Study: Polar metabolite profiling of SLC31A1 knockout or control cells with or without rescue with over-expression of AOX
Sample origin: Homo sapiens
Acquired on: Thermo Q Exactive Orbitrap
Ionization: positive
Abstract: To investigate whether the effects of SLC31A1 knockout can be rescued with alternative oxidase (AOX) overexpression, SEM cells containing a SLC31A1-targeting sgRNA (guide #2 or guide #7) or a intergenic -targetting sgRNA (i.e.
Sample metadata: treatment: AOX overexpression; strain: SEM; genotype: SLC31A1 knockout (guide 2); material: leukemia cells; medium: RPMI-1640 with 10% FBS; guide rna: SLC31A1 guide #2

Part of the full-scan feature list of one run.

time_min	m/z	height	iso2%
5.28	113.107	4.2e4	-
5.30	86.060	4.5e5	-
5.30	215.066	4.0e5	16
5.30	285.071	4.0e5	-
5.30	413.081	1.5e5	-
5.30	697.014	1.4e5	-
5.30	271.038	1.4e5	-
5.30	329.060	1.2e5	-
5.30	493.119	9.4e4	-
5.30	338.097	8.0e4	-
5.30	385.086	6.3e4	-
5.30	154.061	6.1e4	-
5.30	384.102	5.8e4	-
5.30	267.097	5.6e4	-
5.30	328.112	5.5e4	-
5.30	273.108	4.8e4	-
5.30	477.949	4.7e4	-
5.30	178.050	4.4e4	-
5.30	163.075	4.3e4	-
5.30	110.060	4.1e4	-
5.30	216.098	4.1e4	-
5.33	138.116	3.4e5	-
5.33	366.074	3.3e5	-
5.33	206.102	2.3e5	-
5.33	163.071	2.2e5	-
5.33	328.102	1.3e5	-
5.33	316.101	1.1e5	-
5.33	362.079	8.1e4	-
5.33	168.113	6.9e4	-
5.33	385.069	5.4e4	-
5.33	375.091	5.4e4	-
5.33	255.061	4.8e4	-
5.33	347.079	4.1e4	-
5.33	256.129	3.5e4	-
5.35	127.061	4.3e5	-
5.35	203.055	2.2e5	-
5.35	154.097	2.1e5	-
5.35	129.066	1.7e5	-
5.35	190.082	1.6e5	-
5.35	215.055	1.5e5	-
5.35	174.057	1.3e5	-
5.35	112.039	1.2e5	-
5.35	317.097	1.1e5	-
5.35	209.092	1.1e5	-
5.35	164.055	1.1e5	-
5.35	200.055	8.9e4	-
5.35	212.055	8.8e4	-
5.35	182.067	8.4e4	-
5.35	132.107	7.6e4	-
5.35	182.190	6.6e4	-
5.35	288.107	6.5e4	-
5.35	166.105	6.1e4	-
5.35	560.043	5.9e4	-
5.35	198.076	5.5e4	-
5.35	214.180	5.2e4	-
5.35	221.092	5.2e4	-
5.35	166.104	4.9e4	-
5.35	172.072	4.4e4	-
5.35	341.116	4.4e4	-
5.35	329.086	4.4e4	-
5.35	114.055	4.3e4	-
5.35	294.108	4.0e4	-
5.35	352.320	3.9e4	-
5.35	870.939	3.8e4	-
5.37	158.045	2.0e5	-
5.37	142.050	1.6e5	-
5.37	205.118	1.3e5	-
5.37	205.090	1.1e5	-
5.37	167.094	9.7e4	-
5.37	323.086	8.9e4	-
5.37	188.055	8.4e4	-
5.37	185.101	6.3e4	-
5.37	178.097	5.8e4	-
5.37	162.102	5.0e4	-
5.37	402.095	4.7e4	-
5.37	762.586	3.7e4	-
5.40	216.086	1.6e5	-
5.40	166.090	5.8e4	-
5.40	166.092	5.5e4	-
5.40	277.091	4.9e4	-
5.40	721.501	4.6e4	-
5.40	268.103	4.1e4	-
5.40	326.134	3.8e4	-
5.40	132.061	3.5e4	-
5.40	207.076	3.1e4	-
5.42	314.134	1.5e5	-
5.42	367.077	6.4e4	-
5.42	362.127	5.5e4	-
5.42	221.056	4.9e4	-
5.42	145.061	4.3e4	-
5.42	552.019	4.3e4	-
5.45	158.117	3.8e5	-
5.45	300.064	9.1e4	-
5.45	289.072	7.0e4	-
5.45	384.084	6.4e4	-
5.45	112.050	5.9e4	-
5.45	197.044	5.4e4	-
5.45	170.045	4.5e4	-
5.47	286.091	1.2e5	-
5.47	292.113	9.4e4	-
